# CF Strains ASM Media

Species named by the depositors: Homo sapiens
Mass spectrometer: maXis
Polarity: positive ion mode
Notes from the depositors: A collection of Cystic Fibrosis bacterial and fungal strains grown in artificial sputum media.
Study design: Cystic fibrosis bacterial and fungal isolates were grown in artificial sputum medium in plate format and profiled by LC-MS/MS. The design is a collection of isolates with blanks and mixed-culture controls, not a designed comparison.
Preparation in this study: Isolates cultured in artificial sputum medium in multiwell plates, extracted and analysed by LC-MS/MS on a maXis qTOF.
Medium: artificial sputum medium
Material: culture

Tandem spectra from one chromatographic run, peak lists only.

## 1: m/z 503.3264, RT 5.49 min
94.9360 8
120.0838 8
122.0260 7
147.0406 12
158.0603 8
168.0062 7
184.0720 9
186.0867 8
194.1223 9
194.7737 11
202.0836 10
203.1032 8
210.0802 9
216.1187 10
232.0753 9
242.1531 8
244.1695 87
245.1748 14
246.1738 9
260.1630 100
261.1699 16
262.1730 8
296.1372 8
296.9382 8
338.1595 9
374.8548 9
376.2725 8
387.2170 8

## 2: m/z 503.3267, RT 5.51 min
175.0428 14
190.0860 8
204.1130 8
206.0602 10
208.9913 11
210.0802 8
226.1359 9
244.1694 88
245.1730 40
251.1578 8
260.1647 100
261.1694 27
263.0847 8
282.8192 11
285.0836 12
294.9445 8
297.0957 8
310.0239 10
311.2010 8
312.9780 8
316.8760 10
330.8122 8
331.2245 10
362.2239 9
376.2455 8
381.0225 11
385.1388 10
413.1530 11

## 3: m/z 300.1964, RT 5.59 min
81.0690 23
119.0469 15
120.0445 12
123.9836 13
127.0748 11
136.9280 13
159.0535 15
159.0627 11
159.0722 20
160.0681 13
172.0808 14
184.0745 14
186.0540 12
187.1429 11
188.0745 12
193.0490 15
194.1193 11
198.0556 30
200.1053 14
202.0929 11
211.9164 12
240.2251 13
241.1438 11
244.1719 14
284.2026 14
284.2985 11
297.9938 12
300.1932 100

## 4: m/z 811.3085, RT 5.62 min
166.1585 7
178.0297 8
217.0809 8
247.1475 7
280.0975 6
293.9549 7
321.1681 6
375.1815 6
378.7864 9
409.1633 11
410.1532 6
410.1787 8
422.2200 9
425.1346 100
425.1840 10
425.7114 7
426.1396 44
426.2078 6
427.1341 41
431.2003 6
493.8947 7
618.0499 6
635.9236 7
644.9384 6
654.9828 6
683.2728 7
791.4485 6
809.2529 6

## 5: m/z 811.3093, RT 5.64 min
205.1419 5
219.1093 5
297.1568 6
300.1592 6
304.1744 7
322.9980 4
326.9973 6
330.1032 6
333.9899 6
356.1201 4
377.0124 6
409.1635 9
412.2071 5
425.1351 100
425.2040 6
425.2518 4
426.1387 23
426.7699 5
427.1389 23
437.9313 5
468.8018 5
483.2569 5
569.7845 4
580.0607 6
608.0826 6
612.9797 5
684.3327 5
718.2845 5

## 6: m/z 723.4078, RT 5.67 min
125.0927 6
129.0995 5
203.0519 5
208.0764 6
280.2639 5
336.2061 5
337.2308 4
338.2650 4
339.2089 4
339.2639 5
339.3017 11
347.0149 4
356.2141 5
377.1824 5
409.1612 100
409.2986 5
409.9061 5
410.1643 11
411.1661 5
425.1250 4
491.0096 5
510.9234 5
527.0354 5
551.3503 5
570.9623 4
578.5223 4
689.4244 6
708.1189 5

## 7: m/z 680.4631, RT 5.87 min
123.0381 24
139.1116 25
173.0758 19
177.0313 21
198.9151 23
201.1079 17
205.0397 17
238.1804 17
273.1319 21
315.1231 23
325.9706 30
326.8756 18
336.1958 21
338.9054 20
342.1996 19
357.4273 17
393.1915 19
396.9586 22
415.1754 18
417.0732 25
435.7283 18
437.2047 32
458.8065 22
527.0085 17
622.0193 23
623.0344 28
663.4454 19
680.4577 100

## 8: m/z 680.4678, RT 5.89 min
131.0016 14
146.0203 15
173.0627 14
238.1712 20
278.8284 17
287.1615 15
317.2107 17
335.2595 15
359.2072 13
367.1320 14
370.7861 15
418.1823 13
419.2399 14
427.0376 16
454.3043 15
468.2691 17
482.1833 14
507.2731 14
554.1363 19
587.8965 13
595.2698 15
621.7922 13
622.0316 41
646.3937 15
653.9867 18
656.3323 19
678.5428 14
680.4627 100

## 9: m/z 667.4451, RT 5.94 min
102.0567 9
129.1200 9
301.2215 9
316.2216 8
323.3059 10
325.1815 10
334.1721 8
335.1889 45
335.2291 13
336.1871 13
337.1805 8
337.2376 33
349.1974 10
351.1619 12
351.2143 21
353.2008 100
354.2059 19
354.2468 11
355.2162 9
369.1956 8
371.2116 42
372.2281 12
377.2061 9
452.2602 9
622.0365 18
631.4193 26
632.4266 10
633.4130 11

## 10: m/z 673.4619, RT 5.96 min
132.1074 11
264.0495 15
276.9363 12
289.0126 14
290.0088 11
291.9987 12
299.9945 19
307.0248 19
317.2050 20
320.9948 19
331.9918 12
333.9889 27
337.2307 15
338.2386 16
341.2043 87
342.2069 24
342.3946 11
343.2176 13
354.1989 11
357.2038 36
357.3203 13
359.2169 100
360.2166 24
361.2272 41
377.9759 14
395.9872 13
532.0128 11
576.2665 12

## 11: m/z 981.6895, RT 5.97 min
86.1082 18
213.1598 12
337.2376 23
338.2352 12
342.2475 16
353.1878 13
355.0674 11
357.2003 14
359.2198 24
458.9726 12
551.3462 11
615.4144 12
629.3146 11
631.4243 100
632.4316 20
633.0352 14
633.4273 13
649.4269 28
650.4517 17
651.4221 11
664.7570 11
667.2604 12
667.4456 31
668.4449 38
839.0240 11
927.1864 12
933.9113 11
957.3904 12

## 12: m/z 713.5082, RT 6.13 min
65.0535 3
71.0975 3
108.1350 4
113.1297 3
117.1094 4
121.1063 4
123.1152 7
198.1560 4
228.2301 3
233.1771 3
234.1723 4
269.7226 4
280.2625 15
282.2786 33
283.2817 5
294.1937 4
296.2046 7
297.2900 7
299.3045 100
300.3094 11
301.3076 6
371.7627 3
404.9871 3
437.1908 13
438.1983 8
453.1527 4
530.0200 5
638.2270 4

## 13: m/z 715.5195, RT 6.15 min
100.0903 7
115.0808 7
117.0879 21
118.0967 6
134.9996 8
143.1307 6
149.0117 6
157.1194 5
175.1305 8
221.0945 6
280.1311 5
280.2615 9
281.2589 7
282.2769 29
299.3043 100
300.3071 20
306.1579 6
327.1310 5
378.9880 6
389.0184 5
413.1448 6
437.2003 15
438.1884 7
465.3401 5
508.9490 6
577.5184 11
578.5143 7
623.4044 6

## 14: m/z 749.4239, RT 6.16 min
119.0860 8
120.0119 9
159.0840 8
173.1255 8
184.0754 18
211.8761 8
224.7599 10
291.8731 10
299.0931 11
303.1670 8
335.2206 11
336.2248 12
338.1562 9
351.1837 8
379.1776 7
397.4659 9
425.0026 9
437.1939 100
438.1963 24
439.2018 17
440.8556 9
453.1756 13
499.4195 8
540.3627 8
557.8440 7
597.9987 7
653.0264 7
685.9574 9

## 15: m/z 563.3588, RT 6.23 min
131.0037 11
136.9535 8
147.9699 7
167.0796 8
209.0813 8
213.0145 11
241.9810 7
268.8156 11
271.1837 9
272.2028 10
292.1657 82
292.2669 11
293.1717 20
294.1855 100
294.2174 14
295.1046 7
295.1853 11
296.1889 18
309.2089 7
334.2045 12
349.2404 8
350.0841 9
357.1340 8
385.1227 8
388.9121 8
404.2427 7
412.8575 9
503.1887 8

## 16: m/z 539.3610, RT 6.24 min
184.0762 2
270.1857 100
271.1896 14
272.2008 97
273.2028 7

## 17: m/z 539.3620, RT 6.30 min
151.1472 3
153.0398 4
168.0060 5
171.1225 4
185.1089 6
224.9803 5
228.8220 4
243.0565 4
255.0664 4
269.8727 4
270.1826 100
271.1890 24
272.1994 63
273.2047 7
294.1784 5
308.1433 4
308.8835 4
317.0385 5
349.0621 5
369.2907 5
375.1931 4
423.1887 4
423.2705 4
450.1865 4
453.0845 5
467.3658 4
483.2967 4
500.1612 4

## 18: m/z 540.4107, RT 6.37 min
99.0786 16
136.0086 10
184.0748 11
185.1227 13
186.1627 9
194.0310 9
252.1576 10
257.0645 11
258.1301 12
270.1857 28
271.1833 27
272.2002 100
273.2003 17
276.2224 11
283.9370 8
302.9596 12
311.0679 8
311.1591 12
332.8510 14
340.8518 10
352.2490 8
354.2104 8
365.3520 8
369.0431 10
402.6827 11
414.0466 13
423.5084 9
462.1897 10

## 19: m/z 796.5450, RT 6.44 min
146.9851 21
156.8902 19
217.0811 15
223.0614 19
239.1508 17
279.1537 21
293.2126 17
337.2259 16
371.1536 13
459.1642 21
474.1287 16
480.2384 15
483.2270 17
527.3188 16
539.0371 16
574.8834 16
575.4984 14
606.0020 17
624.8344 18
630.9761 15
631.1746 15
652.9398 18
659.1106 14
675.1604 15
723.4146 17
754.8771 15
794.4214 14
796.5479 100

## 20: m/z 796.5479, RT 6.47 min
129.9549 29
136.0769 27
149.0141 28
273.1156 27
296.1200 26
313.3333 26
322.2739 23
333.2027 22
379.1777 24
402.0325 31
411.2843 23
427.1528 24
437.2195 23
451.1745 21
534.7401 26
596.0948 22
612.1298 24
624.0946 39
631.0564 22
632.1787 30
659.5941 51
661.8083 21
664.9417 24
705.2928 24
723.6401 24
742.6769 22
794.4923 30
796.5456 100

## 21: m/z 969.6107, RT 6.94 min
135.1150 3
164.0054 4
189.1496 3
201.0824 3
245.0240 3
319.2259 3
335.1901 3
353.3499 4
359.2860 3
360.2928 10
381.2583 3
441.7697 4
463.7159 5
465.3393 4
503.2646 4
527.3328 4
646.9594 4
672.8583 3
673.3758 100
673.5118 3
673.7586 4
674.3808 52
674.4948 4
675.2685 3
675.3822 16
676.3899 5
678.4284 4
785.0250 3

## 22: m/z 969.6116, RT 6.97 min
98.0700 6
296.3046 8
319.2244 7
342.1849 5
354.9437 5
361.2936 7
374.1660 9
437.9802 5
445.1187 6
506.2303 6
562.0490 7
583.2737 5
593.2151 5
602.1473 6
669.4187 6
673.3761 100
673.4974 5
674.0297 6
674.3793 28
675.3154 6
675.3847 11
675.4561 6
676.1318 6
676.3596 5
676.7471 7
681.9334 7
700.6070 6
869.0449 8

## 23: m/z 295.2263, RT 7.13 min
81.0689 7
91.0533 11
93.0694 7
94.9436 8
99.0448 7
105.0686 7
109.1060 8
111.0859 6
120.0444 6
128.0638 6
146.0778 9
158.0586 6
159.0664 39
160.0405 8
167.0706 7
168.0795 22
170.0536 11
172.0747 19
173.0837 15
183.0708 7
184.0761 100
185.0829 50
186.0900 18
194.1967 6
198.0916 9
200.1054 7
210.9653 6
255.2917 6

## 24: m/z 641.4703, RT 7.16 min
97.1038 9
115.0895 12
221.1474 12
223.0642 9
243.1357 9
264.2754 10
303.2324 8
317.2066 10
322.2413 12
325.2099 10
338.2212 12
339.3005 8
341.2196 12
342.2140 8
343.1671 8
343.2203 100
344.2265 33
345.2342 14
345.2989 8
346.2415 8
347.2372 10
359.2082 9
400.1073 8
402.1556 11
441.2517 8
486.9350 8
494.0096 8
599.3940 9

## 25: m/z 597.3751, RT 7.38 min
95.0522 3
98.0976 3
153.1272 5
162.1044 3
186.9908 3
188.9940 3
240.1264 3
242.2816 3
244.0668 3
247.8484 3
255.2287 3
263.7816 3
274.1448 3
297.0550 4
298.2160 3
298.2756 3
301.0755 4
301.1406 22
302.1529 4
303.0978 3
316.2288 3
317.3398 3
319.0204 3
319.1483 3
319.2243 100
320.2271 25
321.2332 4
595.3802 18

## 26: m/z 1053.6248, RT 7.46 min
175.0189 9
262.1147 7
319.2189 11
379.1651 20
394.3250 7
400.2802 6
461.2279 7
488.2870 8
513.8799 7
527.3155 9
527.3544 7
528.2365 9
544.3295 6
547.3483 8
548.2974 6
549.3022 100
549.3737 8
550.3072 32
551.3087 11
552.3030 6
553.3220 6
776.0946 7
817.5586 7
823.1097 6
1005.3864 8
1016.4343 7
1044.4021 8
1051.6670 6

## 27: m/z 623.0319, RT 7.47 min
80.0521 7
125.9922 7
149.9474 7
197.2282 8
229.9180 7
270.9778 7
272.9448 7
287.9488 7
319.2251 37
320.2242 10
321.2330 11
331.9557 16
351.9606 16
353.9516 9
393.9661 14
413.9747 14
415.9769 9
435.9993 9
455.9847 17
475.9955 16
477.9894 19
519.9933 10
540.0082 50
540.0837 13
541.0129 11
558.0158 36
602.0417 9
623.0328 100

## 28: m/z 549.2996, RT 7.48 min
104.9907 11
129.0590 8
131.0107 7
135.0042 7
144.0740 9
147.0792 6
149.0163 7
151.1498 6
193.0933 8
215.1012 6
215.1291 6
217.1046 7
233.1146 8
234.1359 8
242.2843 7
253.0979 7
262.1632 7
274.2238 6
275.1295 7
282.2745 6
287.1413 7
334.1504 7
367.1511 9
379.1682 100
380.1753 17
380.2138 7
425.2239 6
547.3922 7

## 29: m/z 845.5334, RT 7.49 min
100.0823 10
184.0712 32
185.0756 11
193.1568 11
226.9257 12
247.2415 9
305.1292 10
315.2856 10
341.2003 9
355.8957 9
369.1688 11
378.1487 9
379.1655 39
380.1664 17
381.1833 10
417.3169 10
463.3268 9
495.2657 10
527.3146 21
549.3014 100
549.4184 11
550.3049 24
551.2929 13
553.1915 9
563.2893 9
645.6561 10
661.6161 21
662.6033 14

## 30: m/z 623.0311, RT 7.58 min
115.0917 9
186.9661 10
193.0876 9
268.9820 12
290.0114 15
290.9279 14
319.2239 26
320.2272 13
323.2473 15
325.2382 11
351.9588 17
393.9682 37
404.6630 10
413.9758 22
415.9809 9
436.9988 12
455.9860 37
475.9906 45
477.0087 10
477.9888 39
537.9943 9
540.0050 100
541.0069 14
558.0154 25
559.0186 11
590.6902 11
621.5193 11
623.0312 99

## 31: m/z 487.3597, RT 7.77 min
81.0331 9
109.0649 12
110.0720 7
130.9990 11
167.1462 6
183.2068 8
187.9456 6
209.1299 9
219.1504 7
251.0185 9
263.2355 6
264.2686 10
293.1269 6
295.1417 8
301.1655 7
307.8289 6
328.1628 8
361.2701 6
363.9084 6
373.1469 10
382.9873 6
444.4302 8
446.3222 8
447.9448 8
472.4887 6
475.2278 10
475.2755 7
487.3615 100

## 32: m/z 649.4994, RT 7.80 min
87.1014 3
95.0888 3
133.0524 3
182.9110 3
184.0733 13
187.1263 3
277.1740 3
278.1644 3
291.2242 3
301.2864 3
321.2391 100
321.3149 3
322.0292 3
322.2428 24
323.2495 5
325.2347 3
342.2652 3
343.2552 3
349.1360 3
349.2326 4
349.2771 3
351.2511 7
352.2500 6
443.1407 3
455.2148 3
517.2013 3
550.5007 3
647.3320 7

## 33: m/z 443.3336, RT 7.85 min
84.9627 15
102.0928 38
119.0881 11
121.0987 16
124.1208 12
132.0182 15
141.0784 11
168.0087 11
186.9769 13
193.0157 12
222.9514 13
230.0869 11
256.2328 11
262.3014 11
283.2631 26
298.3129 13
300.2938 15
317.9699 14
340.3230 23
341.1888 12
341.3235 24
343.3476 14
379.3359 11
427.1645 12
440.3900 13
440.4712 16
441.4045 12
443.3351 100

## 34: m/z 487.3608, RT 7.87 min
86.0933 10
97.1078 16
101.0231 12
102.0627 10
107.9944 11
110.0721 13
144.0214 11
148.0740 12
182.1136 10
209.0699 12
246.9851 12
247.9170 11
269.1385 14
298.2100 10
305.2991 10
315.2818 10
319.1693 12
322.0630 13
343.2262 10
351.2568 14
373.2051 13
377.1788 12
381.2549 12
395.2454 15
417.4344 12
474.3537 12
481.1622 12
487.3616 100

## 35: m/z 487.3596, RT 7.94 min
95.0870 9
120.0902 11
130.0839 9
134.0910 13
151.1497 8
171.1247 5
172.9868 8
188.0004 7
206.1141 8
209.1273 10
226.1559 10
228.0829 10
248.1298 6
248.9634 9
272.2028 9
277.2504 9
305.1671 5
319.9190 4
337.1510 7
343.2225 5
365.1501 6
371.1841 7
395.1623 5
443.0700 5
470.3746 9
472.0229 7
485.2740 7
487.3620 100

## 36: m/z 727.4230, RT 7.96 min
87.0440 15
98.0542 14
125.0061 11
126.0551 13
133.0861 11
184.0740 29
184.1608 13
194.1193 14
204.0844 13
226.9435 12
254.8253 11
259.1688 13
264.2723 11
276.1857 11
315.1003 28
316.1034 16
373.1975 17
377.0399 12
377.2642 50
393.9937 12
401.2664 12
435.3036 32
542.5041 12
581.3568 21
582.9567 12
589.5192 14
661.3016 14
727.4228 100

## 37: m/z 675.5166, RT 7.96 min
160.0280 9
178.1147 8
184.0732 33
191.0243 8
203.0492 10
207.0945 8
224.1165 9
232.0115 13
267.0685 9
272.1602 10
319.2239 9
321.1291 9
321.2399 100
322.2430 28
323.2613 13
333.2387 10
337.1657 8
352.2448 8
359.2447 9
361.2368 10
377.2623 51
378.2689 9
381.2084 9
402.2856 8
514.3578 8
553.2146 11
578.5086 10
672.4873 8

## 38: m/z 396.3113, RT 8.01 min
79.0556 51
91.0544 47
107.0875 65
112.0140 69
114.0919 100
120.0882 56
131.0861 48
133.0848 98
133.1009 38
135.0803 67
145.1080 45
147.1129 59
181.0985 45
184.0720 57
185.1307 42
186.0568 54
192.1112 50
195.1286 44
217.1691 41
219.1362 78
220.0110 41
232.1782 61
264.2660 54
265.2719 40
287.2371 40
289.0105 39
336.3160 46
354.2065 50

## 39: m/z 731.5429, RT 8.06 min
184.0729 36
185.0768 2
289.0036 2
377.2667 100
378.2690 29
379.2742 6
589.5249 4
591.5522 4

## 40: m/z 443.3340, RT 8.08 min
93.0741 15
123.1219 11
151.0960 10
161.0027 11
188.0645 13
205.0995 14
222.8773 8
237.9932 7
259.9694 9
260.1361 10
267.1595 11
296.0924 11
296.3319 7
300.1390 10
301.0144 8
334.1538 11
335.1575 9
340.3304 7
344.0406 7
373.3328 11
377.2522 7
387.1890 11
399.2033 8
399.9782 9
401.2872 8
419.2478 8
440.4005 11
443.3349 100

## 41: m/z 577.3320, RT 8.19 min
104.9951 11
123.0424 12
133.0640 12
149.0503 15
181.0581 20
185.0465 19
206.0426 11
285.1788 13
293.1306 16
296.1400 15
298.1343 12
307.0275 14
323.1410 11
379.1661 100
379.2245 14
380.1785 27
407.1996 37
408.3499 12
439.2369 12
439.4112 14
461.3044 12
519.2579 26
520.2712 13
529.3469 12
551.3127 15
575.3213 25
575.4106 14
575.4973 14

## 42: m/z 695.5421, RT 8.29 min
87.9420 7
95.0870 6
128.1571 5
149.0260 5
183.8721 6
184.0801 6
188.9445 7
225.0666 6
283.2735 5
308.2199 7
352.2594 5
353.2624 37
363.2909 5
363.3780 5
365.2106 6
365.2668 100
366.2699 24
367.2662 15
368.4162 5
369.1797 6
369.2332 6
370.3579 7
379.1693 6
419.2311 5
452.3271 5
551.4949 16
551.5975 7
552.5088 11

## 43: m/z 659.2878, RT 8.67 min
97.0668 14
97.1020 17
111.0798 15
135.0921 17
144.0693 18
208.0023 15
216.1246 16
243.0710 16
243.2880 16
255.1271 15
280.9570 16
282.1378 15
283.2574 15
291.0249 14
293.0019 16
302.1573 16
309.2125 15
317.0070 17
322.1705 14
333.9878 36
339.2828 14
383.1597 15
495.2704 39
530.3273 18
551.3387 17
607.3882 21
638.3281 15
659.2835 100

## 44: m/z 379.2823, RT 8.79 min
98.0085 33
109.1005 22
121.0617 18
135.1175 20
158.0628 20
159.0662 100
160.0835 26
166.0793 19
172.0761 97
173.0804 24
173.0881 17
185.0828 40
186.0941 57
186.9093 16
187.1540 19
192.1085 20
214.1258 19
223.0497 24
228.1372 16
290.0152 17
298.2095 21
310.2130 16
321.3326 18
325.1459 26
337.3632 17
354.2815 18
368.1919 25
377.3530 19

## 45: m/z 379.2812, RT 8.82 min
83.9526 10
86.0049 17
115.0320 10
123.1131 13
131.0835 14
157.1468 18
159.0694 32
171.1018 13
172.0749 100
172.0991 19
173.0784 16
181.1011 12
185.0738 11
186.0902 19
198.0945 12
200.1113 11
202.1043 13
204.2606 10
214.1302 13
228.1641 15
242.1580 12
245.2358 11
250.0846 12
275.0011 14
336.3559 11
340.2718 10
363.3340 11
377.3913 21

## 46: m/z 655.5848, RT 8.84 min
171.1329 12
175.1326 28
181.1305 11
184.0785 12
229.9631 10
239.2368 12
261.0538 8
264.2671 12
281.9872 10
282.2896 10
283.2606 8
291.2246 12
297.2051 9
308.1573 10
336.2631 11
338.2104 8
339.2861 100
340.2917 20
347.1817 9
357.2731 11
371.2486 9
371.3795 9
385.1150 8
389.2573 9
486.2686 9
505.3628 13
530.3861 10
598.3240 10

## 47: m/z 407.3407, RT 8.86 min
115.9699 7
121.0841 7
125.0013 6
139.9733 6
152.1559 7
155.0234 6
176.0066 6
182.0887 10
183.0968 8
184.0747 25
206.1627 5
208.2028 6
210.1146 5
217.9518 5
233.1210 5
237.1353 6
238.0822 5
240.2679 5
241.9718 7
250.1789 6
264.2730 14
265.2945 7
332.1945 5
348.2827 6
366.1803 6
373.8276 7
405.3352 5
407.3412 100

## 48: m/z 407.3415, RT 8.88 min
86.0933 5
107.0894 8
120.0859 6
121.1031 10
125.0014 5
137.9253 5
150.1347 6
167.0309 7
182.0852 23
183.0887 6
184.0708 31
185.0764 5
191.9210 9
195.0902 8
195.1109 7
197.0092 6
209.0813 6
234.1540 7
237.1414 6
259.2263 5
264.2660 24
265.2739 6
289.9369 8
294.2072 8
338.2103 5
365.3210 5
394.1163 6
407.3401 100

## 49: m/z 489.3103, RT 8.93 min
123.1195 6
149.1376 6
150.0786 7
150.0956 6
197.0660 6
201.1105 6
209.0927 6
217.1072 7
217.9105 8
221.0586 9
227.0751 8
251.0502 6
256.7994 11
267.0227 6
280.0641 8
285.2375 8
320.1037 7
346.2635 9
362.3064 7
363.1702 7
370.6707 6
377.1939 7
392.2511 9
422.0692 6
469.2367 7
485.4400 7
487.3674 12
489.3114 100

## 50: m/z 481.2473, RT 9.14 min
81.0690 9
125.0973 6
149.9912 8
176.1544 6
195.0622 6
197.0747 6
202.0421 8
214.1069 6
253.0610 6
275.0770 7
293.1003 9
295.1356 6
326.2825 7
333.3115 7
340.3195 6
349.1441 8
381.2668 6
386.2435 6
399.3544 6
405.2113 6
413.3144 6
424.9902 8
425.1842 18
439.3191 6
441.2981 6
459.3006 6
462.2790 6
481.2465 100

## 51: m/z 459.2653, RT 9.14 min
95.1008 14
111.1154 13
167.1517 12
181.0744 12
184.0692 13
197.0376 13
215.1262 14
221.1654 14
251.0538 12
263.0446 14
264.0559 14
265.2784 12
271.1316 12
287.2255 16
291.0782 94
292.0814 42
293.0820 15
307.1099 13
311.6675 15
329.1257 14
347.1374 100
348.1418 24
349.1456 13
399.3147 12
402.8539 12
403.2068 64
404.2095 25
457.3203 12
